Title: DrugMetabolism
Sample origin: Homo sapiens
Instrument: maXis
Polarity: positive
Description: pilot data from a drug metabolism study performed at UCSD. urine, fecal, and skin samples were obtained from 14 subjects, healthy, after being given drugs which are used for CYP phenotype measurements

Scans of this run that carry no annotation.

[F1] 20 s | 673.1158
673.118 : 100
315.079 : 61
337.060 : 51
381.027 : 24
316.088 : 6
338.058 : 4
332.059 : 4
375.005 : 4
203.051 : 3
454.956 : 3
148.064 : 3
671.081 : 3
478.969 : 3
317.064 : 3
499.057 : 3
295.017 : 3
233.052 : 2
353.020 : 2
403.003 : 2
494.959 : 2
669.092 : 2

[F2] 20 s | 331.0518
331.051 : 100
287.054 : 20
305.066 : 16
225.052 : 9
207.045 : 6
217.077 : 5
261.074 : 4
137.003 : 4
243.074 : 4
155.045 : 4
244.073 : 3
269.040 : 3
279.087 : 3
324.995 : 3
183.207 : 3
224.997 : 3
164.029 : 3
199.081 : 3
239.095 : 3
203.042 : 3
209.036 : 3
252.135 : 3
183.040 : 3
223.038 : 3
237.028 : 3
245.050 : 3
278.968 : 3
226.052 : 3
288.056 : 3
286.974 : 3
153.034 : 3
193.027 : 3
257.056 : 3
211.112 : 2
170.942 : 2
200.082 : 2

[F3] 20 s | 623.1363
331.046 : 100
623.137 : 40
540.006 : 33
349.057 : 17
393.972 : 16
477.986 : 14
455.990 : 11
332.045 : 10
558.013 : 8
415.975 : 8
305.069 : 8
331.958 : 8
289.944 : 8
475.996 : 7
287.949 : 6
287.054 : 6
315.078 : 6
274.931 : 6
185.979 : 6
413.977 : 6
541.018 : 6
351.960 : 6
337.065 : 5

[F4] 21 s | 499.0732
331.044 : 100
349.058 : 22
305.071 : 12
287.053 : 11
332.046 : 9
243.065 : 8
269.041 : 7
225.046 : 6
195.019 : 5
271.016 : 5
289.218 : 5
216.012 : 4

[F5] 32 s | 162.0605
145.032 : 100
162.057 : 68
105.004 : 14
127.025 : 11
98.057 : 9
146.036 : 6
115.960 : 6
125.986 : 5
101.005 : 4

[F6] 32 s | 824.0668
644.010 : 100
203.052 : 22
315.079 : 18
645.105 : 15
206.089 : 10
770.032 : 10
503.904 : 10
618.892 : 9
712.010 : 9
542.755 : 8
293.107 : 7
644.080 : 7
221.043 : 7
164.933 : 7
622.984 : 7
558.508 : 7
645.032 : 7
673.115 : 7
541.871 : 6
693.977 : 6
285.079 : 6
332.100 : 5
362.054 : 5
642.022 : 5
109.031 : 5
500.985 : 5
645.958 : 5
648.266 : 4

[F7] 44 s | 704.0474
644.016 : 100
643.949 : 11
645.012 : 11
661.885 : 6
676.805 : 6
583.003 : 5
451.008 : 5
265.160 : 5
528.888 : 5
643.650 : 5
637.743 : 5
661.999 : 5
376.016 : 4
613.052 : 4
643.787 : 4
80.945 : 4
480.001 : 4

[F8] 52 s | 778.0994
157.084 : 100
645.019 : 19
158.090 : 15
386.812 : 13
644.012 : 11
547.884 : 11
558.850 : 10
580.969 : 10
306.975 : 10
120.986 : 8
385.817 : 7
554.887 : 7
770.074 : 6
475.998 : 6

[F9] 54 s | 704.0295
644.005 : 100
645.016 : 20
538.099 : 5
84.081 : 5
481.925 : 4
626.964 : 4

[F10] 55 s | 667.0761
622.025 : 100
437.751 : 13
191.054 : 11
537.100 : 11
175.905 : 11
307.964 : 10
600.965 : 10
286.939 : 9
446.937 : 9
467.963 : 8
428.725 : 7
585.916 : 7
176.027 : 6
311.947 : 6
622.265 : 6
270.975 : 5
354.868 : 5
528.844 : 5

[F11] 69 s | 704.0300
644.009 : 100
645.020 : 15

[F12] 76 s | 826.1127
622.028 : 100
205.098 : 58
623.027 : 25
188.068 : 17
643.994 : 15
476.001 : 13
249.061 : 13
644.029 : 11
132.083 : 11
310.994 : 10
203.050 : 9
557.985 : 9
170.059 : 9
624.035 : 9
189.079 : 8
542.915 : 8
270.979 : 8
731.297 : 8
496.027 : 8
619.666 : 8
620.716 : 8
207.099 : 7
373.970 : 7
505.027 : 7
648.605 : 7
477.978 : 7
645.843 : 6
284.047 : 6
644.652 : 6
698.070 : 6
622.425 : 5
778.926 : 5

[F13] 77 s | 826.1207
622.028 : 100
205.097 : 39
188.071 : 20
623.028 : 11
580.442 : 5
295.059 : 4
183.788 : 4
204.044 : 4
809.060 : 4

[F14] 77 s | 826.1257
622.029 : 100
188.070 : 31
205.097 : 31
623.029 : 18
644.016 : 6
189.072 : 5
206.097 : 5

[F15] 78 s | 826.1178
622.030 : 100
623.034 : 20
188.070 : 19
205.097 : 14
189.075 : 10

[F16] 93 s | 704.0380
644.012 : 100
645.011 : 12
602.019 : 9
646.036 : 8
84.910 : 6
308.816 : 6

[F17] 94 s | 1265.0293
644.009 : 100
646.012 : 19
645.018 : 15
83.021 : 11
643.823 : 10
530.940 : 9
887.875 : 9
1103.130 : 8
849.247 : 8
1128.043 : 7
1140.767 : 7
555.564 : 7
643.910 : 6
644.949 : 6
744.269 : 6
1175.745 : 6
1184.429 : 5

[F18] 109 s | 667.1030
622.031 : 100
623.034 : 22
490.395 : 13
534.920 : 11
613.950 : 9
415.021 : 9
445.851 : 9
572.893 : 8
520.966 : 8
394.730 : 7
514.937 : 7
210.958 : 6
298.971 : 6
457.949 : 6
489.110 : 6
536.838 : 6
540.007 : 6
618.909 : 6
532.946 : 5
549.043 : 5
442.837 : 5
415.716 : 4
580.949 : 4
560.943 : 4

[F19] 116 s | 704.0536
644.016 : 100
645.032 : 20
602.023 : 8
83.060 : 7
622.017 : 7
647.017 : 6
644.943 : 6
586.869 : 5
602.826 : 5
656.723 : 5
80.944 : 5
432.912 : 5
502.994 : 5
596.797 : 5
644.734 : 4
643.819 : 4

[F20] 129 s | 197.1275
197.127 : 100
80.950 : 13
169.131 : 11
115.953 : 8
125.023 : 8

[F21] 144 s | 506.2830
506.280 : 100
159.091 : 37
488.318 : 19
288.201 : 15
357.242 : 12
389.084 : 12
129.103 : 12
352.194 : 12
488.253 : 12
476.571 : 11
459.912 : 11
366.238 : 11
147.078 : 11
319.194 : 11
501.778 : 10
175.074 : 10
173.130 : 9
389.881 : 9
443.767 : 9
459.241 : 9
386.195 : 9
160.092 : 9
240.132 : 9
388.153 : 9
401.231 : 9
472.741 : 9
154.070 : 8
175.117 : 8
502.030 : 8

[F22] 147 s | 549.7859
549.790 : 100
110.072 : 22
324.145 : 15
175.119 : 12
159.091 : 12
296.153 : 10
453.190 : 9
452.218 : 8
195.078 : 7
339.125 : 7
357.143 : 6
516.324 : 6
356.117 : 5
540.786 : 5
159.072 : 5
403.163 : 5
288.115 : 5
295.024 : 5
540.216 : 5
170.060 : 4
200.085 : 4
236.124 : 4
242.113 : 4
258.113 : 4
537.767 : 4
538.564 : 4
218.931 : 4
537.537 : 4
307.124 : 4
341.171 : 4
138.065 : 4
306.121 : 4
227.171 : 4
253.166 : 4
169.078 : 4
297.145 : 4

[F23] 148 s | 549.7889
549.789 : 100
296.149 : 13
110.071 : 12
324.145 : 6
325.150 : 5
159.090 : 5
293.013 : 4
316.127 : 4
251.130 : 3
540.797 : 3
541.309 : 3
201.126 : 3
175.116 : 3
454.191 : 3
288.124 : 3
453.182 : 3
299.105 : 2
375.139 : 2
513.085 : 2
409.222 : 2
513.214 : 2
306.130 : 2
435.182 : 2
473.295 : 2
93.043 : 2
111.076 : 2
272.122 : 2
523.362 : 2
472.742 : 2
375.697 : 2
486.947 : 2
544.153 : 2
138.062 : 2
424.224 : 2
454.269 : 2
391.027 : 2

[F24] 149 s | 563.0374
293.016 : 100
294.016 : 36
311.029 : 14
295.002 : 10
531.968 : 9
347.145 : 8
452.069 : 8
507.747 : 7
500.041 : 7
466.985 : 6
544.846 : 6
324.801 : 5
447.105 : 5
325.205 : 5
482.098 : 5
541.725 : 5
293.140 : 5
303.901 : 4

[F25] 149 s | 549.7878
549.792 : 100
110.071 : 23
296.155 : 12
175.117 : 11
324.138 : 9
306.139 : 9
271.177 : 8
216.100 : 8
547.199 : 8
431.737 : 7
533.517 : 6
401.176 : 6
506.535 : 6
251.130 : 6
489.286 : 6
357.138 : 6
159.075 : 5
132.080 : 5
170.065 : 5
289.129 : 5
313.171 : 5
174.132 : 5
176.101 : 5
246.103 : 5
314.996 : 5
446.901 : 5
456.222 : 5
158.079 : 5
235.988 : 4
401.290 : 4
225.104 : 4
518.524 : 4
535.758 : 4
288.132 : 4
431.025 : 4
199.071 : 4

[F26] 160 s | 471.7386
86.096 : 100
132.101 : 82
324.142 : 30
296.144 : 23
201.123 : 21
316.126 : 18
284.930 : 11
383.024 : 11
383.685 : 11
245.187 : 10
278.976 : 10
216.103 : 9
332.222 : 9
438.301 : 9
370.968 : 9
382.008 : 8
314.204 : 8
393.163 : 8
197.111 : 8
362.065 : 8
366.995 : 8
142.058 : 7
271.124 : 7
354.980 : 7
380.937 : 7
422.986 : 7
455.171 : 7
278.140 : 7
457.308 : 7
283.100 : 7
298.943 : 7
247.189 : 6
453.182 : 6
315.151 : 6
349.669 : 6
423.081 : 6

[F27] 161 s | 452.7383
435.326 : 100
263.140 : 84
227.173 : 50
326.282 : 49
239.087 : 43
239.065 : 33
437.346 : 32
351.959 : 30
203.075 : 30
361.203 : 29
428.926 : 29
120.079 : 28
452.736 : 28
236.130 : 27
410.029 : 27
373.830 : 26
226.191 : 25
264.146 : 24
347.249 : 24
386.898 : 24
413.180 : 23
370.185 : 23
390.918 : 22
324.188 : 20
198.127 : 19
209.166 : 18
312.854 : 18
264.957 : 17
266.155 : 16
166.162 : 14
287.034 : 14
414.073 : 13
436.324 : 13
430.075 : 12

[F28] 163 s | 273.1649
273.167 : 100
230.028 : 8
239.094 : 7
254.174 : 7
254.044 : 7
154.987 : 6
217.090 : 6
249.104 : 6
192.940 : 5
203.006 : 5
125.088 : 5
175.001 : 5
237.116 : 5
171.114 : 5
231.111 : 5
209.130 : 4
152.947 : 4
186.991 : 4
220.029 : 4
246.968 : 4
213.106 : 3
248.980 : 3
250.911 : 3
121.064 : 2

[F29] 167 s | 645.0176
645.014 : 100
83.019 : 36
155.941 : 33
234.113 : 25
291.067 : 23
436.886 : 22
476.940 : 22
271.103 : 21
367.097 : 21
545.887 : 21
546.749 : 21
463.068 : 19
478.126 : 19
602.042 : 19
438.035 : 17
566.965 : 17
464.183 : 16
373.053 : 16
643.356 : 16
379.096 : 14
396.878 : 14
580.016 : 14
605.066 : 14
600.987 : 12

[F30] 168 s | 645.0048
132.101 : 100
610.932 : 94
300.129 : 81
226.187 : 77
426.820 : 77
370.924 : 70
601.213 : 68
551.884 : 62
478.783 : 57
175.033 : 55
547.045 : 55
591.876 : 55
635.334 : 51
480.975 : 47
485.817 : 47
474.858 : 45
642.958 : 45
345.182 : 43
612.586 : 43
588.321 : 40
475.241 : 34
634.641 : 34

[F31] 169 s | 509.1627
333.130 : 100
372.040 : 12
337.126 : 12
507.157 : 12
327.027 : 11
239.077 : 10
507.249 : 10
190.932 : 9
334.127 : 9
355.041 : 9
372.988 : 9
181.005 : 9
408.892 : 9
335.107 : 8
411.920 : 8
80.945 : 8
351.002 : 8
471.492 : 8
261.124 : 7
475.051 : 7
172.886 : 6
292.062 : 5
306.828 : 5

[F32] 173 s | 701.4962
701.488 : 100
644.015 : 42
645.014 : 10
220.040 : 7
643.963 : 7
646.028 : 7
593.160 : 6
396.900 : 6
561.975 : 6
663.956 : 6
299.067 : 5
522.893 : 5
411.052 : 5
565.950 : 5
438.352 : 5
578.994 : 5
462.052 : 5
483.933 : 5
521.020 : 5
577.059 : 4
508.271 : 4
670.130 : 4
596.804 : 4
654.921 : 4
505.415 : 4
440.855 : 3
365.914 : 3
544.929 : 3
606.870 : 3
643.844 : 3
660.952 : 3

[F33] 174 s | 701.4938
644.008 : 100
701.488 : 53
204.084 : 20
698.241 : 11
267.019 : 9
523.193 : 9
496.122 : 8
598.919 : 8
608.817 : 8
238.052 : 7
506.853 : 7
581.545 : 7
175.026 : 6
298.945 : 6
464.942 : 6
144.062 : 6
553.928 : 6
257.180 : 5
643.206 : 5
492.061 : 4
536.973 : 4

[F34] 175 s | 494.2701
321.107 : 100
494.266 : 45
155.102 : 18
359.130 : 14
410.996 : 13
299.202 : 13
270.930 : 13
401.989 : 13
453.139 : 12
370.960 : 11
322.116 : 10
253.124 : 10
352.083 : 9
361.022 : 9
141.054 : 9
299.120 : 9
303.209 : 9
321.215 : 9
455.152 : 9
413.160 : 9
436.973 : 9
257.187 : 8
233.068 : 7
273.746 : 7
397.049 : 7
490.232 : 7
363.035 : 5

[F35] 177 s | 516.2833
516.283 : 100
343.188 : 69
199.018 : 35
344.196 : 23
285.190 : 17
480.444 : 13
514.303 : 12
434.164 : 10
495.020 : 9
343.142 : 9
344.161 : 9
361.205 : 9
355.112 : 8
337.241 : 8
321.214 : 7
193.082 : 7
242.026 : 7
342.957 : 7
353.168 : 7
233.079 : 7
325.158 : 7
495.053 : 7
200.963 : 7
513.042 : 7
373.085 : 6
216.032 : 6
239.179 : 6
247.110 : 6
304.940 : 6
376.974 : 6
120.074 : 5
272.080 : 5
338.262 : 5
497.207 : 5
159.116 : 5
198.228 : 5

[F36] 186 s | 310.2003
310.201 : 100
85.027 : 30
208.995 : 13
251.091 : 11
93.069 : 10
308.232 : 10
252.116 : 8
260.865 : 8
304.954 : 8
220.028 : 8
249.806 : 7
145.027 : 7
247.202 : 7
252.035 : 6
243.089 : 6
271.054 : 5
251.127 : 4

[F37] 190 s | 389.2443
141.089 : 100
293.202 : 97
366.928 : 92
369.366 : 92
387.210 : 92
243.107 : 83
347.062 : 83
227.931 : 81
330.907 : 50

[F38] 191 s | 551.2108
375.176 : 100
551.208 : 28
376.179 : 27
164.916 : 7
455.082 : 7
486.969 : 7
238.054 : 7
328.921 : 7
401.130 : 7
443.134 : 6
452.096 : 6
548.221 : 6
191.958 : 6
536.255 : 6
409.067 : 5
523.039 : 5
367.043 : 5
457.953 : 5
501.939 : 5
383.125 : 5
378.900 : 4
403.048 : 4
465.681 : 4
504.587 : 4
82.038 : 4
446.937 : 4
244.991 : 4
373.245 : 4

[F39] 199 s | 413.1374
142.936 : 100
413.139 : 25
160.953 : 23
144.932 : 12
159.122 : 12
351.887 : 11
268.083 : 10
162.945 : 9
102.052 : 7
153.999 : 7
237.141 : 6
270.129 : 6
355.015 : 5
377.034 : 5

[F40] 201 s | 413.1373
142.937 : 100
213.137 : 14
413.138 : 13
142.903 : 9
397.220 : 9
359.250 : 8
131.081 : 8
143.937 : 7
297.220 : 7
370.965 : 7
173.134 : 6
253.194 : 6
254.200 : 6
339.272 : 6
127.038 : 6
352.171 : 5
363.130 : 5
366.128 : 5
250.142 : 4
278.173 : 4
